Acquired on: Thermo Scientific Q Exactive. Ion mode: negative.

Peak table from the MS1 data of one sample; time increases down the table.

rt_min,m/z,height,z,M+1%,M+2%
5.50,115.004,1.3e5,-,-,-
5.50,136.024,9.0e4,-,-,-
5.50,127.997,8.1e4,-,-,-
5.50,215.837,4.4e4,-,-,-
5.50,232.975,4.2e4,-,-,-
5.50,206.942,3.2e4,-,-,-
5.50,176.984,3.2e4,-,-,-
5.51,114.936,2.9e5,-,-,-
5.51,135.030,2.4e5,-,-,-
5.51,165.040,9.0e4,-,-,-
5.51,144.066,7.8e4,-,-,-
5.51,262.955,6.8e4,-,-,-
5.52,74.024,1.1e5,-,-,-
5.52,119.054,5.8e4,-,-,-
5.52,128.045,5.7e4,-,-,-
5.52,72.009,3.4e4,-,-,-
5.53,121.031,1.3e5,-,-,-
5.53,156.912,1.2e5,-,-,-
5.53,179.918,8.3e4,-,-,-
5.53,158.910,4.8e4,-,-,-
5.53,195.077,4.7e4,-,-,-
5.53,376.906,4.2e4,-,-,-
5.54,103.957,3.2e5,-,-,-
5.54,264.094,2.1e5,-,-,-
5.54,168.066,1.8e5,-,-,-
5.54,363.202,1.7e5,-,-,-
5.54,99.045,1.6e5,-,-,-
5.54,317.160,1.5e5,-,-,-
5.54,105.955,1.4e5,-,-,-
5.54,305.160,1.4e5,-,-,-
5.54,379.197,1.3e5,-,-,-
5.54,224.165,1.2e5,-,-,-
5.54,265.075,1.2e5,-,-,-
5.54,419.228,1.1e5,-,-,-
5.54,375.202,1.1e5,-,-,-
5.54,421.244,9.4e4,-,-,-
5.54,357.192,9.2e4,-,-,-
5.54,361.187,8.7e4,-,-,-
5.54,477.270,8.6e4,-,-,-
5.54,377.218,8.4e4,-,-,-
5.54,299.150,8.4e4,-,-,-
5.54,200.054,7.9e4,-,-,-
5.54,241.108,7.8e4,-,-,-
5.54,137.061,7.7e4,-,-,-
5.54,215.051,7.4e4,-,-,-
5.54,352.213,7.1e4,-,-,-
5.54,403.234,6.5e4,-,-,-
5.54,347.171,6.4e4,-,-,-
5.54,99.047,6.2e4,-,-,-
5.54,151.051,4.8e4,-,-,-
5.54,405.213,4.4e4,-,-,-
5.54,359.207,4.0e4,-,-,-
5.54,152.047,3.9e4,-,-,-
5.54,225.113,3.8e4,-,-,-
5.54,315.983,3.4e4,-,-,-
5.55,352.030,1.8e5,-,-,-
5.55,180.956,1.3e5,-,-,-
5.55,460.330,1.1e5,-,-,-
5.55,97.977,9.6e4,-,-,-
5.55,95.050,7.0e4,-,-,-
5.55,354.028,6.2e4,-,-,-
5.55,287.150,5.0e4,-,-,-
5.55,417.213,4.3e4,-,-,-
5.55,387.038,4.1e4,-,-,-
5.55,134.943,3.4e5,-,-,-
5.55,239.997,1.2e5,-,-,-
5.56,534.922,2.1e5,-,-,-
5.56,608.910,7.1e4,-,-,-
5.56,426.877,6.9e4,-,-,-
5.56,670.836,5.4e4,-,-,-
5.56,453.896,5.1e4,-,-,-
5.57,686.811,3.0e5,1,18,49
5.57,353.156,1.9e5,-,-,-
5.57,354.924,1.1e5,-,-,-
5.57,728.878,1.0e5,-,-,-
5.57,240.952,8.6e4,-,-,-
5.57,172.985,8.2e4,-,-,-
5.57,114.980,7.2e4,-,-,-
5.57,980.740,6.8e4,-,-,-
5.57,214.049,6.4e4,-,-,-
5.58,630.902,2.6e5,1,21,37
5.58,97.977,2.2e5,-,-,-
5.58,338.929,1.5e5,-,-,-
5.58,158.970,1.5e5,-,-,-
5.58,590.832,1.0e5,-,-,-
5.58,219.006,9.6e4,-,-,-
5.58,451.228,6.9e4,-,-,-
5.58,212.957,6.3e4,-,-,-
5.58,846.826,5.7e4,-,-,-
5.58,330.898,5.6e4,-,-,-
5.58,158.503,5.6e4,-,-,-
5.58,340.927,5.3e4,-,-,-
5.58,301.000,4.9e4,-,-,-
5.58,982.738,4.8e4,-,-,-
5.59,338.969,3.6e5,1,13,-
5.59,452.901,3.0e5,-,-,-
5.59,550.879,2.9e5,-,-,-
5.59,410.909,2.9e5,-,-,-
5.59,412.957,2.6e5,1,7,-
5.59,784.787,2.4e5,1,12,55
5.59,648.854,2.3e5,-,-,-
5.59,352.734,2.0e5,-,-,-
5.59,842.829,2.0e5,1,31,91
5.59,552.876,1.3e5,-,-,-
5.59,882.764,1.3e5,1,20,74
5.59,604.864,1.2e5,-,-,-
5.59,258.964,1.0e5,-,-,-
5.59,183.102,1.0e5,-,-,-
5.59,436.906,9.9e4,-,-,-
5.59,735.798,9.4e4,-,-,-
5.59,940.804,7.7e4,-,-,-
5.59,450.617,7.6e4,-,-,-
5.59,826.855,7.3e4,-,-,-
5.59,534.883,6.5e4,-,-,-
5.59,730.876,6.1e4,-,-,-
5.59,606.863,5.8e4,-,-,-
5.59,746.832,4.2e4,-,-,-
5.59,512.931,3.1e4,-,-,-
5.60,352.731,2.0e5,-,-,-
5.60,552.893,1.9e5,-,-,-
5.60,490.856,1.2e5,-,-,-
5.60,650.871,9.3e4,-,-,-
5.60,454.899,7.8e4,-,-,-
5.60,450.613,7.6e4,-,-,-
5.60,355.919,5.9e4,-,-,-
5.60,100.004,5.3e4,-,-,-
5.60,706.886,5.2e4,-,-,-
5.61,314.980,3.0e5,-,-,-
5.61,159.965,2.8e5,-,-,-
5.61,588.833,1.7e5,-,-,-
5.61,353.160,1.7e5,-,-,-
5.61,159.998,1.4e5,-,-,-
5.61,650.853,1.1e5,-,-,-
5.61,328.900,1.0e5,-,-,-
5.61,534.904,4.8e4,-,-,-
5.62,299.002,1.6e5,-,-,-
5.62,157.931,1.6e5,-,-,-
5.62,510.933,1.2e5,-,-,-
5.62,396.979,9.3e4,-,-,-
5.62,145.968,6.2e4,-,-,-
5.62,139.975,6.0e4,-,-,-
5.63,255.099,1.5e5,-,-,-
5.63,294.903,1.1e5,-,-,-
5.63,392.880,1.1e5,-,-,-
5.63,409.914,8.2e4,-,-,-
5.63,149.024,6.2e4,-,-,-
5.63,187.001,6.1e4,-,-,-
5.64,114.980,7.6e4,-,-,-
5.65,337.974,2.4e5,1,14,-
5.65,392.937,1.3e5,-,-,-
5.65,490.914,8.7e4,-,-,-
5.65,768.813,4.0e4,-,-,-
5.65,223.028,3.7e4,-,-,-
5.66,516.950,9.6e4,-,-,-
5.66,294.960,9.0e4,-,-,-
5.66,182.955,7.2e4,-,-,-
5.66,96.970,6.4e4,-,-,-
5.66,167.071,4.2e4,-,-,-
5.66,572.859,4.1e4,-,-,-
5.66,394.878,4.0e4,-,-,-
5.66,217.108,3.8e4,-,-,-
5.66,162.019,3.5e4,-,-,-
5.66,149.055,3.4e4,-,-,-
5.67,459.326,3.0e5,1,30,-
5.67,418.974,1.9e5,-,-,-
5.67,157.013,1.9e5,-,-,-
5.67,117.056,1.3e5,-,-,-
5.67,180.957,1.0e5,-,-,-
5.67,293.176,8.9e4,-,-,-
5.67,314.005,8.2e4,-,-,-
5.67,156.970,7.7e4,-,-,-
5.67,115.076,7.7e4,-,-,-
5.67,405.213,6.4e4,-,-,-
5.67,184.098,6.0e4,-,-,-
5.67,105.038,5.7e4,-,-,-
5.67,319.176,5.2e4,-,-,-
5.67,283.155,4.8e4,-,-,-
5.67,261.134,4.1e4,-,-,-
5.67,359.171,3.8e4,-,-,-
5.67,333.192,3.5e4,-,-,-
5.67,121.066,3.4e4,-,-,-
5.67,225.113,3.3e4,-,-,-
5.68,363.202,2.2e5,1,14,-
5.68,235.973,1.3e5,-,-,-
5.68,305.160,1.3e5,-,-,-
5.68,265.075,1.1e5,-,-,-
5.68,352.213,1.0e5,-,-,-
5.68,519.347,1.0e5,1,43,-
5.68,411.982,9.6e4,-,-,-
5.68,419.228,9.6e4,-,-,-
5.68,215.051,9.1e4,-,-,-
5.68,495.281,7.9e4,-,-,-
5.68,357.192,7.2e4,-,-,-
5.68,345.192,6.8e4,-,-,-
5.68,415.233,6.6e4,-,-,-
5.68,393.213,6.3e4,-,-,-
5.68,99.009,6.2e4,-,-,-
5.68,491.285,6.1e4,-,-,-
5.68,377.218,6.1e4,-,-,-
5.68,321.192,5.7e4,-,-,-
